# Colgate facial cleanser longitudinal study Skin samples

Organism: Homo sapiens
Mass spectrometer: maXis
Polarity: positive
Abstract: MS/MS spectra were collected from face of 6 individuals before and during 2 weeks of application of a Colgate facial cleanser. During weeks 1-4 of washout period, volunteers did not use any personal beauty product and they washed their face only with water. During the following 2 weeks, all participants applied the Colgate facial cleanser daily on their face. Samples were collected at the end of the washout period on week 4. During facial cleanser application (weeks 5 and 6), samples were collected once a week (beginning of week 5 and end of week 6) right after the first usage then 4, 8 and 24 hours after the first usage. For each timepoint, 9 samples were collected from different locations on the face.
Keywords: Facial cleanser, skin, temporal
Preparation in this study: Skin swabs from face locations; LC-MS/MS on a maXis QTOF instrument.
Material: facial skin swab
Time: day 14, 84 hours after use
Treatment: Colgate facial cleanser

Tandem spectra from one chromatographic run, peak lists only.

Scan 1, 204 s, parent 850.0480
226.997, 76 / 259.089, 68 / 431.958, 69 / 543.951, 102 / 583.970, 87 / 655.980, 77 / 808.009, 999 / 809.006, 200 / 810.007, 70 / 850.057, 450

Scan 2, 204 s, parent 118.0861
76.038, 177 / 118.086, 999

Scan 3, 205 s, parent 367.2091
124.045, 86 / 157.080, 83 / 210.106, 83 / 251.124, 477 / 276.211, 87 / 294.136, 97 / 308.229, 99 / 365.156, 84 / 365.193, 265 / 367.204, 999

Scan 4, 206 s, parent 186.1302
114.974, 362 / 125.099, 207 / 163.117, 219 / 164.113, 236 / 167.074, 249 / 181.125, 219 / 186.131, 999

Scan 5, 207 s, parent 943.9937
117.070, 88 / 250.910, 92 / 301.071, 131 / 389.187, 117 / 475.090, 99 / 481.300, 92 / 493.319, 105 / 565.967, 101 / 942.408, 101 / 943.994, 999

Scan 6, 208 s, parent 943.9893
135.079, 209 / 161.064, 172 / 161.097, 165 / 177.116, 158 / 200.115, 176 / 289.081, 151 / 383.213, 160 / 543.364, 151 / 583.187, 160 / 943.988, 999

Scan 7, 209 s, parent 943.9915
169.091, 138 / 199.111, 127 / 279.167, 138 / 293.163, 190 / 323.146, 125 / 372.112, 174 / 477.120, 125 / 517.358, 138 / 773.237, 140 / 943.998, 999

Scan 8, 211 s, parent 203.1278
97.990, 61 / 118.087, 175 / 121.099, 114 / 185.113, 549 / 191.177, 161 / 198.028, 175 / 203.130, 999

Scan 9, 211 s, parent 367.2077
101.056, 562 / 165.086, 405 / 202.010, 333 / 243.019, 385 / 342.172, 522 / 344.248, 444 / 349.145, 366 / 349.195, 300 / 365.136, 999 / 365.194, 692

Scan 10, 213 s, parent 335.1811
129.054, 527 / 176.082, 500 / 215.127, 527 / 261.189, 383 / 313.151, 390 / 317.210, 424 / 331.220, 404 / 333.167, 356 / 333.198, 951 / 335.185, 999

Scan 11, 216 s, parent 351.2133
140.072, 163 / 143.089, 122 / 158.119, 132 / 164.932, 108 / 184.072, 139 / 229.117, 118 / 281.087, 116 / 331.185, 122 / 349.198, 687 / 351.212, 999

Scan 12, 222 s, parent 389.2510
165.089, 152 / 177.052, 259 / 251.118, 179 / 254.213, 152 / 324.200, 240 / 337.213, 168 / 338.107, 224 / 357.133, 166 / 370.256, 168 / 389.249, 999

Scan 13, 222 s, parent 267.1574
107.089, 151 / 133.085, 138 / 165.087, 180 / 226.175, 97 / 226.971, 143 / 247.234, 64 / 249.178, 50 / 265.182, 204 / 267.154, 999

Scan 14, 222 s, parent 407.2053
118.055, 200 / 127.072, 179 / 162.986, 184 / 167.066, 179 / 205.005, 168 / 233.118, 168 / 349.171, 181 / 405.187, 214 / 405.226, 244 / 407.199, 999

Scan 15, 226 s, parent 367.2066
217.127, 152 / 226.117, 185 / 233.179, 177 / 242.974, 223 / 287.159, 177 / 326.009, 152 / 350.209, 196 / 365.128, 174 / 365.172, 196 / 367.202, 999

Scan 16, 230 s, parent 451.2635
177.088, 205 / 211.242, 196 / 260.109, 208 / 325.194, 239 / 335.170, 239 / 393.214, 218 / 435.234, 211 / 441.265, 227 / 449.250, 693 / 451.263, 999

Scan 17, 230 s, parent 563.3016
133.082, 142 / 265.114, 64 / 295.094, 65 / 323.146, 66 / 350.202, 61 / 355.120, 64 / 393.174, 67 / 409.231, 71 / 445.215, 79 / 563.298, 999

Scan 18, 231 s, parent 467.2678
85.062, 138 / 140.051, 120 / 179.107, 150 / 270.128, 189 / 277.094, 227 / 303.085, 138 / 367.206, 145 / 407.288, 153 / 464.249, 130 / 467.271, 999

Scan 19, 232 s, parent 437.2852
89.061, 122 / 133.090, 126 / 205.116, 63 / 225.113, 101 / 237.114, 57 / 250.190, 52 / 417.150, 56 / 435.231, 121 / 435.266, 127 / 437.285, 999

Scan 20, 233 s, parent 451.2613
107.082, 327 / 183.116, 308 / 225.108, 312 / 251.160, 725 / 263.135, 248 / 309.208, 244 / 355.268, 240 / 427.216, 263 / 449.267, 402 / 451.268, 999

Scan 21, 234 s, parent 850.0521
245.141, 67 / 247.133, 71 / 289.176, 85 / 299.932, 131 / 431.943, 77 / 543.960, 85 / 676.005, 65 / 807.999, 999 / 809.003, 182 / 850.052, 230

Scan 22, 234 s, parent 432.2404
99.043, 450 / 167.074, 330 / 173.118, 395 / 175.103, 524 / 176.065, 335 / 191.166, 320 / 255.105, 305 / 258.117, 544 / 279.141, 370 / 432.235, 999

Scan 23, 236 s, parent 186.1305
93.072, 154 / 113.096, 180 / 127.040, 215 / 163.113, 999 / 164.108, 49 / 179.979, 145 / 180.112, 122 / 181.139, 308 / 181.947, 102 / 186.128, 529

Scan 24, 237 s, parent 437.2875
95.062, 144 / 153.129, 135 / 188.066, 156 / 248.033, 105 / 278.064, 113 / 321.169, 158 / 343.104, 127 / 435.230, 121 / 435.267, 531 / 437.285, 999

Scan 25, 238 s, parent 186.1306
112.086, 153 / 121.067, 86 / 127.092, 214 / 143.924, 117 / 162.008, 125 / 163.118, 539 / 164.115, 234 / 167.109, 221 / 181.951, 262 / 186.133, 999

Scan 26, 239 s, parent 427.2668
95.085, 100 / 99.045, 100 / 102.058, 94 / 116.072, 99 / 129.099, 105 / 181.071, 104 / 267.159, 100 / 357.192, 126 / 371.134, 105 / 427.270, 999

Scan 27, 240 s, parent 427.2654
149.093, 148 / 165.088, 143 / 173.060, 148 / 257.104, 126 / 285.095, 136 / 311.192, 210 / 390.250, 158 / 401.862, 128 / 408.266, 133 / 427.260, 999

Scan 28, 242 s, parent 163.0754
105.025, 116 / 105.034, 138 / 131.047, 97 / 163.074, 999

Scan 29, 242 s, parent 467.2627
97.100, 195 / 167.049, 211 / 175.052, 201 / 208.104, 331 / 208.145, 204 / 251.120, 285 / 265.106, 188 / 266.154, 211 / 465.246, 525 / 467.269, 999

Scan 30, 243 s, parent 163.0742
95.085, 142 / 105.035, 188 / 106.041, 129 / 131.041, 75 / 163.077, 999

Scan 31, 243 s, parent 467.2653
249.216, 113 / 251.123, 363 / 252.127, 245 / 285.983, 122 / 335.180, 130 / 349.180, 132 / 414.240, 141 / 453.383, 119 / 465.269, 132 / 467.263, 999

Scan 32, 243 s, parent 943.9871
97.033, 619 / 109.067, 610 / 167.069, 999 / 193.090, 548 / 251.165, 566 / 317.180, 831 / 327.122, 566 / 399.139, 592 / 423.260, 654 / 427.245, 645

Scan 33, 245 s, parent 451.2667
139.048, 117 / 207.135, 124 / 267.166, 105 / 275.132, 153 / 333.138, 107 / 367.224, 105 / 373.232, 126 / 394.229, 121 / 449.272, 192 / 451.263, 999

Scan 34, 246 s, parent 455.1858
164.078, 317 / 178.124, 223 / 201.164, 165 / 227.196, 162 / 242.068, 229 / 253.142, 170 / 386.124, 244 / 452.264, 153 / 453.245, 212 / 455.189, 999

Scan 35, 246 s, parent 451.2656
173.096, 245 / 209.113, 422 / 239.125, 269 / 291.154, 245 / 309.163, 434 / 335.191, 648 / 433.199, 588 / 436.300, 269 / 449.311, 344 / 451.271, 999

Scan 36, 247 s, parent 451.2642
227.179, 176 / 251.126, 139 / 309.168, 219 / 323.164, 144 / 333.164, 149 / 364.215, 144 / 391.064, 137 / 433.237, 157 / 449.257, 256 / 451.268, 999

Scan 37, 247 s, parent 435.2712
99.043, 134 / 226.096, 104 / 242.146, 104 / 251.131, 109 / 290.052, 120 / 335.188, 144 / 339.193, 99 / 360.219, 113 / 419.204, 125 / 435.269, 999

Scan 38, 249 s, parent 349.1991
151.115, 243 / 163.076, 250 / 173.115, 279 / 179.066, 211 / 195.136, 397 / 196.143, 410 / 213.151, 884 / 269.108, 224 / 277.218, 554 / 349.197, 999

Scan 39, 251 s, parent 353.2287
109.104, 38 / 189.029, 40 / 189.991, 32 / 249.148, 34 / 253.070, 34 / 307.220, 28 / 311.196, 44 / 333.091, 27 / 351.214, 154 / 353.227, 999

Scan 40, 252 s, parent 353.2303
192.063, 53 / 201.124, 56 / 206.168, 53 / 238.153, 70 / 245.060, 52 / 309.038, 52 / 315.135, 62 / 317.201, 59 / 351.214, 239 / 353.228, 999

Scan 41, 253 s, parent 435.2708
86.068, 127 / 95.086, 95 / 191.106, 103 / 228.154, 136 / 291.193, 95 / 308.139, 101 / 416.243, 92 / 417.250, 136 / 433.253, 125 / 435.268, 999

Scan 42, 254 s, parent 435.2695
96.017, 117 / 137.125, 149 / 209.077, 328 / 249.063, 131 / 249.154, 137 / 294.211, 109 / 415.228, 119 / 433.193, 119 / 433.242, 185 / 435.267, 999

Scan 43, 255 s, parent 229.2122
97.102, 725 / 117.092, 696 / 187.169, 617 / 195.143, 999

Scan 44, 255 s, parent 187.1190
124.087, 67 / 163.117, 402 / 164.119, 145 / 171.095, 93 / 180.107, 43 / 181.982, 76 / 182.000, 62 / 187.118, 999

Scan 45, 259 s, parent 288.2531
100.112, 197 / 137.012, 221 / 234.226, 252 / 235.216, 221 / 240.225, 449 / 245.103, 225 / 252.229, 999 / 253.174, 248 / 253.227, 240 / 286.279, 228

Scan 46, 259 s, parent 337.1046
98.057, 134 / 165.037, 128 / 191.126, 149 / 191.147, 86 / 229.079, 76 / 271.092, 92 / 276.248, 31 / 291.123, 86 / 318.251, 95 / 337.109, 999

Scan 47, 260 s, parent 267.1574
115.074, 222 / 153.051, 284 / 157.121, 314 / 207.143, 259 / 222.971, 211 / 233.231, 281 / 245.048, 219 / 246.077, 219 / 248.143, 190 / 267.161, 999

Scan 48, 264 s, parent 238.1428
95.080, 179 / 97.985, 129 / 109.104, 132 / 133.083, 157 / 135.120, 204 / 163.072, 166 / 178.132, 226 / 221.188, 176 / 238.146, 999

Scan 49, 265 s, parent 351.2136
293.185, 164 / 302.169, 141 / 303.191, 141 / 308.136, 141 / 309.170, 149 / 318.782, 64 / 327.164, 88 / 328.158, 144 / 349.179, 82 / 351.211, 999

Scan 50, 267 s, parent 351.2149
159.075, 565 / 173.127, 456 / 249.141, 999 / 251.022, 977 / 273.268, 543 / 296.237, 565 / 327.162, 500 / 328.167, 467 / 335.182, 445 / 349.196, 738

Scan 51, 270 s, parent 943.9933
191.026, 224 / 210.118, 257 / 251.040, 275 / 285.100, 235 / 307.155, 214 / 386.161, 297 / 479.252, 271 / 517.055, 217 / 592.189, 235 / 943.985, 999

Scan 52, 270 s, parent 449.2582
133.087, 518 / 153.996, 683 / 247.139, 376 / 249.179, 668 / 311.201, 421 / 352.214, 368 / 360.857, 376 / 372.171, 421 / 447.295, 406 / 449.258, 999

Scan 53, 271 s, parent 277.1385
150.135, 259 / 187.089, 190 / 191.079, 204 / 211.062, 211 / 235.171, 128 / 255.198, 47 / 257.202, 226 / 273.130, 168 / 277.137, 999

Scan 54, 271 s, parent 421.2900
175.143, 418 / 177.020, 442 / 223.160, 690 / 233.150, 403 / 295.190, 379 / 322.210, 426 / 374.169, 480 / 403.282, 418 / 419.214, 496 / 419.274, 999

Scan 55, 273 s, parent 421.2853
167.107, 118 / 263.121, 115 / 265.143, 118 / 302.221, 118 / 344.817, 107 / 356.202, 118 / 399.302, 129 / 403.279, 109 / 419.282, 179 / 421.290, 999

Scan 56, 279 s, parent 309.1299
161.100, 287 / 176.028, 251 / 194.096, 277 / 233.226, 266 / 255.866, 394 / 269.039, 282 / 272.184, 246 / 291.208, 400 / 307.206, 312 / 309.127, 999

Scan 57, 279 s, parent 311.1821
139.077, 73 / 189.113, 85 / 202.873, 80 / 207.145, 101 / 257.180, 94 / 265.182, 98 / 277.213, 77 / 287.082, 81 / 295.186, 75 / 311.184, 999

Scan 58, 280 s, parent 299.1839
128.081, 262 / 187.102, 240 / 202.109, 294 / 238.225, 217 / 239.239, 217 / 257.247, 999 / 263.159, 289 / 275.273, 226 / 280.232, 230 / 297.196, 285

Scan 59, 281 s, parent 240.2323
85.101, 128 / 95.082, 92 / 107.035, 117 / 123.115, 132 / 125.018, 115 / 157.157, 94 / 164.079, 130 / 221.148, 222 / 223.200, 72 / 240.235, 999

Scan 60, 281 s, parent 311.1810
108.090, 140 / 143.084, 108 / 167.109, 126 / 171.103, 112 / 194.114, 102 / 217.162, 98 / 245.186, 160 / 273.190, 124 / 283.138, 126 / 311.182, 999

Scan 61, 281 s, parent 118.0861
107.514, 188 / 118.085, 999

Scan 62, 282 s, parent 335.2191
93.042, 44 / 107.068, 39 / 109.062, 43 / 151.095, 46 / 166.018, 34 / 179.108, 44 / 193.088, 49 / 317.282, 42 / 333.205, 110 / 335.218, 999

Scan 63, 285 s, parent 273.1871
93.072, 88 / 95.080, 77 / 96.087, 101 / 97.102, 93 / 109.101, 121 / 159.083, 77 / 241.072, 65 / 245.188, 62 / 255.174, 76 / 273.189, 999

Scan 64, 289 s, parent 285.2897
123.120, 181 / 157.096, 114 / 171.114, 119 / 240.230, 812 / 241.242, 121 / 243.229, 354 / 245.111, 106 / 263.994, 114 / 283.169, 128 / 285.286, 999

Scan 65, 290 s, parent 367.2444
198.109, 116 / 208.211, 118 / 253.139, 128 / 281.185, 118 / 319.236, 137 / 346.163, 130 / 350.243, 128 / 351.146, 126 / 365.190, 120 / 367.244, 999

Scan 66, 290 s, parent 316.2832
113.098, 130 / 149.062, 490 / 209.060, 164 / 224.235, 175 / 248.235, 140 / 255.211, 204 / 280.261, 999 / 298.279, 146 / 299.173, 217 / 316.279, 527

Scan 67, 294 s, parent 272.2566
163.148, 185 / 203.175, 202 / 208.211, 166 / 211.084, 111 / 211.135, 160 / 211.206, 127 / 212.206, 137 / 217.200, 169 / 255.248, 221 / 272.255, 999

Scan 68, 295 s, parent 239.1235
83.085, 999 / 193.085, 571 / 231.927, 831

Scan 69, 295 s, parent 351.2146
171.135, 152 / 208.103, 159 / 214.114, 148 / 226.998, 125 / 237.124, 114 / 237.145, 193 / 348.997, 168 / 349.155, 130 / 349.201, 193 / 351.212, 999

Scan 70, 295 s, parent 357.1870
113.073, 240 / 159.073, 385 / 197.175, 90 / 234.021, 89 / 254.244, 999 / 255.248, 295 / 281.128, 86 / 341.240, 243 / 342.247, 179 / 357.191, 299

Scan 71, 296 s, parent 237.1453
177.102, 102 / 186.124, 85 / 217.957, 75 / 231.093, 100 / 237.146, 999

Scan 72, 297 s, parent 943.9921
206.164, 111 / 291.070, 108 / 311.037, 106 / 341.160, 104 / 344.223, 117 / 392.154, 117 / 483.264, 119 / 899.984, 102 / 905.470, 117 / 943.993, 999

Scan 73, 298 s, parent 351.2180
165.034, 999 / 191.104, 614 / 196.964, 628 / 218.163, 800 / 219.094, 657 / 232.897, 913 / 291.201, 757 / 304.182, 642 / 311.194, 700 / 327.176, 885

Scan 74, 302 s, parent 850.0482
167.104, 76 / 227.938, 97 / 245.939, 84 / 323.181, 90 / 563.966, 85 / 675.992, 162 / 807.999, 999 / 809.019, 116 / 809.076, 78 / 850.056, 342

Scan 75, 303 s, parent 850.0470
199.066, 56 / 270.144, 63 / 317.938, 81 / 339.951, 112 / 426.253, 58 / 543.985, 81 / 563.968, 111 / 675.978, 67 / 808.000, 999 / 808.997, 122

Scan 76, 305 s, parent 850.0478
95.048, 113 / 119.084, 109 / 229.125, 97 / 359.957, 113 / 431.944, 109 / 675.987, 224 / 807.998, 999 / 808.979, 133 / 847.543, 97 / 850.046, 349

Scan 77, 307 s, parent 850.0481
198.103, 88 / 237.046, 88 / 299.926, 76 / 319.934, 78 / 425.893, 92 / 563.976, 111 / 676.002, 95 / 808.001, 999 / 808.998, 79 / 850.040, 311

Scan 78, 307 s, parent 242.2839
81.067, 125 / 99.075, 131 / 135.122, 87 / 177.131, 125 / 205.184, 85 / 213.141, 131 / 223.155, 123 / 242.281, 999

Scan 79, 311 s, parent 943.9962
311.219, 182 / 348.308, 146 / 353.136, 290 / 392.234, 166 / 505.341, 184 / 543.282, 151 / 579.294, 149 / 603.347, 154 / 689.241, 154 / 943.993, 999

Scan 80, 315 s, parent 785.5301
125.099, 72 / 195.101, 78 / 257.162, 79 / 268.263, 999 / 269.268, 88 / 270.283, 70 / 371.326, 571 / 372.329, 248 / 498.137, 80 / 685.371, 74

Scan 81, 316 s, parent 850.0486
359.941, 41 / 543.959, 66 / 563.960, 59 / 583.973, 39 / 655.988, 33 / 675.976, 66 / 808.000, 999 / 809.005, 172 / 810.029, 38 / 850.045, 311

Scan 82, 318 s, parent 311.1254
83.049, 148 / 93.064, 96 / 142.938, 137 / 191.142, 97 / 211.094, 87 / 274.190, 99 / 293.239, 112 / 294.242, 118 / 295.225, 107 / 311.128, 999

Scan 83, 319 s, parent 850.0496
299.936, 44 / 311.126, 45 / 339.955, 36 / 431.957, 41 / 563.979, 59 / 583.992, 40 / 675.988, 122 / 808.008, 999 / 809.016, 171 / 850.054, 364

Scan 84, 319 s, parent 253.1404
121.052, 265 / 127.149, 149 / 139.111, 220 / 167.150, 231 / 171.178, 201 / 175.140, 130 / 219.213, 220 / 219.945, 153 / 234.196, 302 / 253.143, 999

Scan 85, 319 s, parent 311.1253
107.082, 173 / 113.054, 182 / 142.940, 468 / 175.107, 349 / 179.178, 165 / 185.157, 219 / 207.134, 150 / 263.162, 162 / 275.201, 150 / 311.126, 999

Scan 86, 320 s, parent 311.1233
109.100, 186 / 123.118, 155 / 161.024, 121 / 179.107, 121 / 223.162, 129 / 253.182, 107 / 267.246, 139 / 275.203, 133 / 309.203, 210 / 311.124, 999

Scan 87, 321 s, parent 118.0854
117.055, 110 / 118.033, 103 / 118.086, 999 / 118.205, 67 / 118.369, 24

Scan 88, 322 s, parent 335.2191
198.076, 59 / 202.111, 73 / 247.153, 71 / 271.177, 73 / 290.100, 56 / 317.203, 67 / 318.221, 79 / 319.224, 36 / 335.217, 999

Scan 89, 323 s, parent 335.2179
155.110, 54 / 209.027, 88 / 253.148, 49 / 288.155, 60 / 293.115, 85 / 302.164, 75 / 317.210, 60 / 317.298, 73 / 329.200, 60 / 335.217, 999

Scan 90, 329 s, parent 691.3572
171.133, 278 / 225.016, 215 / 267.120, 222 / 337.109, 266 / 357.078, 266 / 367.185, 999 / 385.254, 266 / 409.218, 337 / 487.253, 263 / 691.361, 314

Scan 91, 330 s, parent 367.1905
117.092, 215 / 118.097, 170 / 207.004, 176 / 285.242, 165 / 306.214, 188 / 313.260, 197 / 314.255, 159 / 332.276, 191 / 365.137, 309 / 367.194, 999

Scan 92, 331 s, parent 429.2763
113.018, 84 / 139.051, 225 / 177.095, 106 / 256.203, 68 / 288.050, 131 / 297.185, 86 / 361.222, 121 / 410.312, 81 / 427.091, 87 / 429.271, 999

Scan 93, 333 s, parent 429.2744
158.082, 90 / 181.118, 114 / 290.213, 79 / 291.134, 87 / 294.132, 72 / 298.294, 81 / 306.281, 85 / 373.213, 73 / 411.268, 127 / 429.275, 999

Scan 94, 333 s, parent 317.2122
95.078, 299 / 121.098, 311 / 225.884, 264 / 271.171, 999 / 277.180, 696 / 278.190, 451 / 295.197, 948 / 299.250, 311 / 315.188, 319 / 317.210, 501

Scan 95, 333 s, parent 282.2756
85.063, 61 / 93.073, 74 / 95.085, 56 / 123.120, 94 / 155.108, 57 / 162.135, 58 / 197.146, 100 / 243.229, 74 / 262.258, 104 / 282.274, 999

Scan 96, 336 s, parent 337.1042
91.038, 115 / 95.059, 285 / 181.074, 84 / 205.114, 103 / 242.191, 66 / 303.173, 45 / 318.282, 101 / 321.237, 150 / 335.216, 421 / 337.100, 999

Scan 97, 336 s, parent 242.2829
98.107, 210 / 125.100, 179 / 179.175, 104 / 198.112, 176 / 199.987, 36 / 200.203, 999 / 201.200, 188 / 202.201, 174 / 205.197, 53 / 225.140, 134

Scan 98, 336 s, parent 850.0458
502.260, 60 / 523.984, 69 / 635.392, 65 / 675.979, 166 / 676.963, 58 / 808.002, 999 / 808.990, 89 / 809.034, 72 / 815.437, 67 / 850.053, 394

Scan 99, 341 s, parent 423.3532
89.059, 410 / 107.083, 359 / 109.100, 272 / 115.113, 281 / 117.088, 672 / 198.036, 322 / 291.157, 304 / 320.297, 999 / 326.274, 548 / 406.299, 281

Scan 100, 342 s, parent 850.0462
125.060, 41 / 211.090, 39 / 319.938, 70 / 340.920, 41 / 543.961, 80 / 563.968, 45 / 675.987, 79 / 808.004, 999 / 809.001, 154 / 850.049, 241

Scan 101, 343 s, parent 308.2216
123.084, 601 / 164.101, 460 / 193.037, 592 / 193.066, 592 / 230.145, 725 / 262.223, 663 / 267.150, 566 / 273.239, 645 / 290.208, 999 / 291.216, 504

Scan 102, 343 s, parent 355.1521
97.064, 152 / 115.111, 108 / 133.099, 112 / 179.175, 131 / 294.200, 122 / 306.217, 98 / 313.183, 98 / 332.219, 128 / 349.313, 261 / 355.150, 999

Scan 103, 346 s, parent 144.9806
103.956, 214 / 121.966, 999 / 144.983, 818

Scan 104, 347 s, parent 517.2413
141.085, 25 / 221.074, 35 / 227.195, 40 / 231.149, 28 / 289.157, 27 / 294.178, 33 / 397.291, 101 / 437.291, 53 / 437.337, 65 / 517.240, 999

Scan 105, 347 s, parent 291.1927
109.104, 88 / 151.072, 69 / 163.140, 90 / 179.182, 104 / 235.176, 69 / 237.232, 83 / 239.123, 74 / 257.109, 101 / 275.195, 141 / 291.190, 999

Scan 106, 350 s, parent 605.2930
133.085, 19 / 239.087, 18 / 265.099, 17 / 283.111, 26 / 331.212, 16 / 337.097, 16 / 485.343, 102 / 486.351, 21 / 525.402, 40 / 605.292, 999

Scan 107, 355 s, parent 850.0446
245.935, 146 / 320.923, 78 / 451.948, 83 / 523.957, 130 / 563.966, 99 / 675.995, 160 / 767.525, 62 / 808.004, 999 / 808.997, 299 / 850.057, 370

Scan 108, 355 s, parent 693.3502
192.076, 248 / 227.115, 307 / 359.186, 583 / 361.201, 251 / 381.172, 269 / 399.179, 409 / 411.172, 272 / 613.452, 325 / 691.431, 297 / 693.350, 999

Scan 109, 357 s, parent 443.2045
155.085, 17 / 195.119, 22 / 196.123, 18 / 214.182, 19 / 289.207, 17 / 363.306, 91 / 375.283, 20 / 423.260, 17 / 423.313, 26 / 443.203, 999

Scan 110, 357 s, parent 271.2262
109.101, 291 / 111.115, 509 / 174.140, 313 / 183.135, 245 / 207.209, 281 / 213.109, 232 / 229.207, 245 / 247.228, 468 / 253.221, 236 / 271.224, 999

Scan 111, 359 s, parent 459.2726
89.058, 112 / 208.970, 77 / 259.211, 63 / 319.283, 999 / 320.281, 140 / 363.307, 552 / 364.313, 201 / 380.345, 159 / 381.336, 102 / 392.179, 67

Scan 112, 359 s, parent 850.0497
385.294, 54 / 386.324, 46 / 431.941, 43 / 451.954, 30 / 543.961, 55 / 563.967, 46 / 675.971, 116 / 808.004, 999 / 809.003, 95 / 850.048, 213

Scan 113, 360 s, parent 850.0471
248.915, 76 / 319.931, 72 / 385.290, 116 / 451.955, 85 / 543.960, 72 / 675.981, 180 / 807.999, 999 / 809.019, 195 / 810.013, 60 / 850.049, 427

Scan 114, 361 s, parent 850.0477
328.974, 68 / 385.293, 95 / 465.237, 76 / 675.982, 131 / 807.999, 999 / 809.009, 205 / 846.514, 132 / 847.531, 170 / 848.524, 91 / 850.052, 209

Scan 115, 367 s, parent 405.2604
163.074, 249 / 164.080, 22 / 173.113, 19 / 233.082, 28 / 257.206, 28 / 273.186, 19 / 309.156, 38 / 403.279, 49 / 403.324, 21 / 405.259, 999

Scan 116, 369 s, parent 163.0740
105.036, 581 / 163.075, 999

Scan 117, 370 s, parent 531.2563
177.113, 89 / 222.145, 37 / 257.244, 44 / 283.175, 192 / 301.278, 47 / 411.306, 63 / 451.360, 477 / 452.370, 141 / 453.365, 42 / 531.255, 999

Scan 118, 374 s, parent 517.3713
199.067, 48 / 222.144, 48 / 227.198, 215 / 251.159, 71 / 291.188, 73 / 327.203, 78 / 332.221, 48 / 438.419, 52 / 515.376, 78 / 517.376, 999
